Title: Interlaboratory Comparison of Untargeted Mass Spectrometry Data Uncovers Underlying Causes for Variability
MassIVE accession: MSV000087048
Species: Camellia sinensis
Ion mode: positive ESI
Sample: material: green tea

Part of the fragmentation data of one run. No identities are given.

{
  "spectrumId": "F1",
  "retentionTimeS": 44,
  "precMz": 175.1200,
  "peak_list": {"158.082": 100, "84.045": 31, "129.103": 23, "130.051": 15, "159.085": 9}
}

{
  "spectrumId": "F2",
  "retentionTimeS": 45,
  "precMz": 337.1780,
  "peak_list": {"253.118": 100, "301.139": 96, "158.082": 72, "208.061": 61, "238.073": 25, "256.082": 25, "319.150": 23, "302.143": 18, "283.130": 13, "254.121": 12, "114.091": 11, "175.109": 10, "265.118": 10, "261.984": 10, "221.129": 9, "130.049": 9, "111.045": 8, "159.085": 8, "112.077": 7, "97.028": 7, "226.072": 7, "209.063": 7, "187.110": 6, "237.125": 6, "194.082": 6, "185.094": 5, "239.139": 5, "255.131": 5, "176.073": 4, "209.126": 4, "303.143": 4, "129.102": 4, "207.113": 4}
}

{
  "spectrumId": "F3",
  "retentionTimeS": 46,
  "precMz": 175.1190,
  "peak_list": {"158.082": 100, "84.045": 33, "129.102": 24, "130.051": 15, "107.001": 12, "159.085": 10, "116.006": 9, "130.087": 5, "97.995": 5}
}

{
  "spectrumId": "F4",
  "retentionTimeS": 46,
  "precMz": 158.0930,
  "peak_list": {"107.000": 100, "116.006": 69, "130.087": 60, "97.995": 53, "85.029": 40, "126.068": 28, "130.066": 22, "86.004": 15, "111.092": 15, "112.077": 14, "77.000": 13, "72.045": 12, "84.044": 12, "107.998": 9, "79.023": 9, "97.972": 9, "137.004": 8, "140.070": 8, "130.049": 8, "108.995": 7, "116.070": 7, "67.993": 6, "98.995": 6, "117.002": 6, "87.045": 6, "96.963": 5, "69.034": 4, "102.053": 4, "139.000": 4, "112.096": 4, "58.990": 4}
}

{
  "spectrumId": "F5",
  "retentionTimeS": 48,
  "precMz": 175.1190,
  "peak_list": {"158.082": 100, "84.045": 32, "129.103": 22, "107.001": 21, "116.006": 17, "130.050": 17, "159.085": 10, "97.995": 7, "134.957": 5, "130.088": 4, "137.001": 4}
}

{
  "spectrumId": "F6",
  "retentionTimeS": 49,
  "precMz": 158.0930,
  "peak_list": {"107.001": 100, "116.006": 80, "97.995": 42, "130.087": 26, "86.004": 16, "108.995": 16, "76.999": 14, "85.030": 14, "107.999": 14, "114.056": 13, "111.092": 12, "142.086": 12, "79.020": 11, "117.004": 10, "97.970": 9, "127.088": 9, "96.959": 9, "117.936": 8, "99.991": 8, "112.078": 7, "72.045": 6, "130.067": 6, "126.067": 6, "140.071": 5, "137.002": 5, "58.989": 5, "99.057": 4}
}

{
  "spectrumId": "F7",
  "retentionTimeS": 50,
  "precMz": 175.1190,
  "peak_list": {"158.082": 100, "84.045": 30, "116.006": 27, "107.000": 26, "129.102": 18, "130.050": 15, "97.995": 14, "134.956": 11, "159.086": 7, "137.002": 6, "130.087": 6}
}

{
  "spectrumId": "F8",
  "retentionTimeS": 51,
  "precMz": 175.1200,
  "peak_list": {"158.083": 100, "84.045": 38, "107.001": 32, "129.103": 30, "116.006": 25, "97.995": 17, "134.957": 17, "130.049": 14, "137.002": 12, "159.085": 11, "96.961": 8, "107.998": 5, "117.935": 4, "149.022": 4, "86.005": 4, "130.105": 4, "132.047": 4, "112.077": 4}
}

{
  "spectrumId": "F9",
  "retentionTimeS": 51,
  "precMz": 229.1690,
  "peak_list": {"150.952": 100, "142.088": 77, "169.907": 18, "158.080": 16, "152.951": 14, "70.066": 14, "180.945": 14, "170.081": 14, "132.941": 11, "124.075": 11, "186.087": 9, "112.077": 9, "210.954": 7, "151.954": 7, "114.054": 6, "143.091": 6, "189.935": 5, "191.936": 4}
}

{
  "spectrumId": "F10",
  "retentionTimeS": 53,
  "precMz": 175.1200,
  "peak_list": {"158.082": 100, "107.001": 42, "84.045": 31, "116.007": 26, "130.052": 17, "134.957": 17, "97.994": 17, "129.103": 16, "137.004": 12, "159.085": 8, "130.087": 5, "96.962": 5, "117.934": 5}
}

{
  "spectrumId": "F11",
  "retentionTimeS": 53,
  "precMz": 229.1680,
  "peak_list": {"150.952": 100, "142.088": 22, "169.908": 18, "180.946": 14, "152.949": 13, "158.082": 13, "210.959": 9, "132.943": 9, "170.083": 9, "112.078": 6, "134.959": 5, "61.012": 5, "186.087": 5, "212.909": 5, "140.073": 5, "136.934": 5, "189.935": 5, "191.935": 4}
}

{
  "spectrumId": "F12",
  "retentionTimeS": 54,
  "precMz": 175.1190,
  "peak_list": {"158.082": 100, "84.045": 28, "107.000": 27, "116.007": 21, "129.103": 20, "97.995": 19, "130.051": 16, "130.087": 16, "134.957": 11, "137.005": 11, "159.086": 8, "85.029": 7, "107.999": 6, "96.960": 5, "149.028": 4}
}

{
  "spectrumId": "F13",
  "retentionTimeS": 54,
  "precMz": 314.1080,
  "peak_list": {"136.063": 100, "97.030": 29, "296.082": 8, "137.065": 8, "164.058": 5, "143.017": 4}
}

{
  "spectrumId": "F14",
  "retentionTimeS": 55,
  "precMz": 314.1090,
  "peak_list": {"136.063": 100, "97.029": 34, "296.081": 8, "137.064": 7, "164.057": 5}
}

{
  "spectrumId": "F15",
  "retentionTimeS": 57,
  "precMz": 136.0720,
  "peak_list": {"119.036": 100, "98.961": 76, "107.001": 66, "98.983": 61, "116.006": 47, "86.006": 30, "97.995": 28, "96.961": 20, "122.034": 13, "76.999": 11, "79.022": 11, "80.975": 11, "109.054": 8, "117.002": 8, "109.000": 8, "111.057": 7, "100.012": 7, "116.970": 7, "94.964": 7, "68.999": 6, "63.996": 6, "80.943": 5, "55.935": 5, "121.027": 5, "107.998": 5, "121.971": 4}
}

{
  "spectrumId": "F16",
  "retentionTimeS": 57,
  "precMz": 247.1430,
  "peak_list": {"158.082": 100, "156.066": 48, "167.954": 33, "168.918": 32, "142.051": 30, "201.122": 15, "170.915": 14, "199.901": 14, "149.944": 10, "170.044": 9, "150.951": 9, "230.919": 9, "165.912": 8, "168.958": 8, "159.085": 7, "169.910": 6, "212.906": 6, "169.949": 6, "128.070": 6, "172.097": 5, "79.022": 5, "202.072": 4, "157.072": 4}
}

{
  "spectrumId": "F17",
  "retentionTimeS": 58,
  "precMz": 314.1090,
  "peak_list": {"136.063": 100, "97.029": 39, "137.065": 9, "296.082": 8, "153.019": 6, "164.058": 5, "179.038": 5, "178.072": 4}
}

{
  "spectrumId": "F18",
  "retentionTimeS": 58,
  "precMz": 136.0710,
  "peak_list": {"98.962": 100, "116.007": 72, "107.001": 50, "98.985": 47, "119.037": 27, "86.004": 23, "96.963": 18, "97.997": 15, "116.973": 14, "76.999": 12, "67.993": 11, "97.989": 11, "117.004": 11, "121.031": 9, "121.977": 7, "96.079": 6, "78.986": 5, "65.040": 5, "110.073": 4, "79.024": 4, "94.067": 4, "99.986": 4, "80.973": 4}
}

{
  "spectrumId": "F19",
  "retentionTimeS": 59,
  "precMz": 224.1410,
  "peak_list": {"165.055": 100, "121.065": 36, "93.071": 30, "166.059": 12, "119.050": 8, "79.055": 7, "153.915": 6, "182.957": 6, "148.958": 5, "97.969": 5, "58.066": 5, "141.959": 4, "113.964": 4}
}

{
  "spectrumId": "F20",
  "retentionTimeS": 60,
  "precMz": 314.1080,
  "peak_list": {"136.063": 100, "97.029": 38, "137.064": 14, "153.019": 11, "296.079": 8, "164.058": 6, "143.015": 4, "179.036": 4}
}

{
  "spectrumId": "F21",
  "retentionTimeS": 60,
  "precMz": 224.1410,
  "peak_list": {"165.055": 100, "93.070": 25, "121.065": 22, "166.059": 14, "79.055": 9, "122.067": 6, "97.970": 6, "153.911": 6, "119.050": 5, "138.974": 5, "141.962": 4}
}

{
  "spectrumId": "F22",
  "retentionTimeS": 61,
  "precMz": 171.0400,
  "peak_list": {"96.961": 100, "112.957": 90, "130.966": 86, "89.941": 81, "128.951": 74, "153.018": 65, "109.029": 44, "158.082": 36, "127.039": 29, "125.024": 23, "107.012": 17, "84.045": 14, "129.104": 12, "154.022": 12, "129.953": 12, "113.964": 11, "130.087": 10, "130.052": 8, "71.930": 8, "81.034": 8, "111.987": 6, "72.938": 5, "89.071": 5, "131.931": 5, "97.961": 5}
}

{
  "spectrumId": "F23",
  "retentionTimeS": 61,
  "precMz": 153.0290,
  "peak_list": {"113.965": 100, "72.937": 52, "125.024": 40, "79.018": 9, "111.969": 8, "107.001": 6, "114.967": 5, "126.029": 4}
}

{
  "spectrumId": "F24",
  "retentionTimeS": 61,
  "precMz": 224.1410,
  "peak_list": {"165.055": 100, "121.066": 29, "93.070": 28, "166.058": 10, "79.055": 9, "153.912": 7, "167.066": 6, "148.957": 5, "119.051": 5, "167.913": 4}
}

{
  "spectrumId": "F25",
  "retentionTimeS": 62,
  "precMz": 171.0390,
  "peak_list": {"112.956": 100, "130.967": 99, "96.962": 92, "89.940": 84, "153.019": 78, "128.952": 65, "158.083": 59, "127.041": 35, "109.029": 34, "125.025": 23, "84.045": 18, "107.014": 17, "129.103": 13, "130.088": 12, "97.962": 11, "113.963": 11, "129.955": 11, "81.035": 10, "130.050": 9, "71.930": 9, "72.938": 9, "98.062": 8, "131.969": 7, "135.008": 7, "128.041": 6, "111.986": 6, "72.044": 5, "152.034": 5, "110.033": 5, "89.070": 5, "87.945": 5, "131.931": 4, "154.021": 4}
}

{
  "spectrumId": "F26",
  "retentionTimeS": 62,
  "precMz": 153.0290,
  "peak_list": {"113.964": 100, "72.938": 54, "125.024": 14, "79.019": 8, "106.999": 4}
}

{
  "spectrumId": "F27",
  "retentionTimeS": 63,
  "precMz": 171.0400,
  "peak_list": {"153.019": 100, "96.962": 59, "130.967": 55, "109.029": 53, "127.040": 48, "89.940": 46, "112.957": 46, "128.951": 37, "107.013": 30, "158.083": 28, "125.025": 25, "81.033": 15, "98.060": 11, "154.022": 9, "71.929": 8, "129.103": 8, "84.045": 7, "113.962": 6, "135.008": 6, "97.964": 5, "128.043": 5, "131.966": 5, "129.953": 4}
}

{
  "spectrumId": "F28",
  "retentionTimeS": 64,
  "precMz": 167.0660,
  "peak_list": {"124.052": 100, "96.961": 60, "128.952": 52, "153.019": 46, "109.029": 23, "127.041": 20, "150.031": 19, "125.024": 13, "107.012": 13, "81.034": 7, "125.055": 7, "124.957": 6, "115.985": 5, "84.960": 5, "150.951": 4}
}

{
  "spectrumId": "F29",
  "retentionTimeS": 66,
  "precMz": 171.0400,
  "peak_list": {"153.019": 100, "109.029": 66, "130.967": 61, "96.962": 59, "112.957": 55, "89.941": 54, "127.039": 53, "128.951": 47, "158.081": 37, "125.025": 31, "107.013": 29, "154.022": 16, "81.033": 14, "113.964": 11, "129.104": 11, "84.045": 9, "129.953": 9, "130.050": 7, "135.009": 7, "89.071": 6, "71.930": 6, "97.963": 4, "110.029": 4}
}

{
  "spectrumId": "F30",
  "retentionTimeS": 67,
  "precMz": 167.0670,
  "peak_list": {"96.961": 100, "128.952": 78, "153.019": 58, "109.029": 39, "127.040": 30, "124.051": 20, "125.024": 18, "107.013": 16, "124.957": 10, "84.960": 9, "132.942": 8, "126.957": 7, "81.033": 7, "150.952": 7, "135.008": 5, "70.958": 5, "87.906": 5, "94.967": 4, "129.955": 4, "115.984": 4, "123.007": 4, "97.964": 4, "102.930": 4}
}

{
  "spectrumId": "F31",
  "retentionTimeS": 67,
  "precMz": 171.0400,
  "peak_list": {"96.961": 100, "112.956": 99, "130.967": 98, "89.940": 94, "153.019": 88, "128.952": 71, "109.029": 49, "158.081": 45, "127.040": 33, "125.023": 31, "107.014": 27, "84.045": 27, "71.930": 16, "129.102": 15, "81.035": 12, "72.938": 11, "129.956": 9, "89.072": 8, "113.963": 8, "154.020": 7, "97.963": 7, "130.091": 6, "111.986": 6, "130.048": 5, "70.959": 5, "131.965": 5, "114.948": 5, "85.031": 4, "90.940": 4}
}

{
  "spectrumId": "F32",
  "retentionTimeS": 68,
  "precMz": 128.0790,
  "peak_list": {"85.029": 100, "100.040": 44, "100.076": 44, "72.045": 18, "112.076": 15, "84.044": 15, "86.033": 6, "82.030": 5, "96.962": 4, "113.965": 4}
}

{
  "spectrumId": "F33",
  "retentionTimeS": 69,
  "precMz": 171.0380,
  "peak_list": {"96.961": 100, "89.940": 84, "112.956": 79, "130.966": 79, "128.952": 54, "158.083": 52, "130.087": 45, "153.018": 42, "84.045": 23, "85.028": 18, "125.025": 14, "109.029": 14, "71.931": 12, "97.965": 12, "89.071": 10, "72.937": 10, "127.040": 9, "107.012": 9, "112.075": 8, "129.105": 8, "154.018": 7, "113.959": 6, "129.952": 6, "130.047": 6, "131.087": 5, "155.979": 5, "94.964": 4, "129.096": 4}
}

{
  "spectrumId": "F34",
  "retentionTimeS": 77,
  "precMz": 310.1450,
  "peak_list": {"264.121": 100, "292.119": 95, "230.917": 54, "166.087": 54, "120.080": 37, "178.090": 31, "132.083": 28, "97.029": 22, "293.120": 21, "246.115": 20, "214.946": 19, "161.065": 16, "231.920": 15, "232.914": 14, "127.039": 14, "244.094": 13, "250.878": 13, "178.081": 12, "182.087": 12, "85.029": 11, "265.140": 11, "250.891": 10, "282.135": 10, "158.082": 9, "212.904": 9, "200.911": 9, "249.875": 9, "139.040": 8, "200.900": 8, "265.124": 8, "228.097": 8, "136.066": 8, "167.093": 7, "213.983": 7, "165.022": 7, "168.076": 7}
}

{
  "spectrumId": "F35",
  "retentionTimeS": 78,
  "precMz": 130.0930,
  "peak_list": {"85.029": 100, "84.045": 20, "112.076": 15, "113.965": 14, "96.962": 7, "72.941": 5}
}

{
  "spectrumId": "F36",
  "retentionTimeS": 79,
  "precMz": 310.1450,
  "peak_list": {"292.119": 100, "264.120": 66, "166.086": 45, "230.916": 41, "232.912": 29, "178.085": 26, "244.097": 23, "214.947": 22, "265.127": 19, "120.081": 19, "250.882": 18, "293.119": 17, "132.080": 14, "158.081": 14, "246.114": 13, "97.027": 12, "279.971": 11, "249.874": 10, "163.040": 9, "161.072": 9, "182.086": 9, "249.045": 8, "233.047": 8, "136.064": 7, "267.103": 7, "205.052": 7, "139.040": 7, "128.071": 7, "230.972": 7, "179.109": 6, "202.084": 6, "112.077": 6, "202.905": 6, "231.917": 6, "143.060": 6, "150.948": 6}
}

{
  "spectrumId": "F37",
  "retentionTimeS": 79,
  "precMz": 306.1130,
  "peak_list": {"139.040": 100, "168.067": 92, "138.056": 70, "230.918": 20, "163.040": 14, "180.066": 10, "140.043": 9, "292.119": 8, "169.068": 8, "139.061": 6, "181.050": 6, "264.120": 5, "222.077": 4}
}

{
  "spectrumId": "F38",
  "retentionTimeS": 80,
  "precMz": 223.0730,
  "peak_list": {"165.056": 100, "93.071": 40, "177.055": 40, "121.066": 36, "166.058": 12, "97.971": 10, "119.052": 10, "163.039": 9, "178.058": 9, "141.960": 8, "79.054": 7, "101.951": 6, "58.066": 5, "178.124": 5, "165.910": 5, "181.049": 4, "209.039": 4, "113.961": 4}
}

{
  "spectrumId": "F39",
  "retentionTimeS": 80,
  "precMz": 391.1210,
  "peak_list": {"223.061": 100, "139.040": 64, "177.056": 50, "205.051": 43, "235.060": 23, "327.086": 13, "217.050": 13, "181.051": 12, "373.092": 10, "224.063": 9, "163.040": 9, "178.058": 9, "149.023": 7, "175.039": 7, "345.100": 7, "140.045": 6, "206.054": 6, "189.057": 5, "209.084": 5}
}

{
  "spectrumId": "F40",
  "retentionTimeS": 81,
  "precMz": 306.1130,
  "peak_list": {"139.040": 100, "168.066": 78, "138.056": 61, "230.918": 18, "163.040": 10, "180.066": 10, "140.043": 10, "169.069": 8, "181.050": 6, "249.873": 6, "264.123": 4}
}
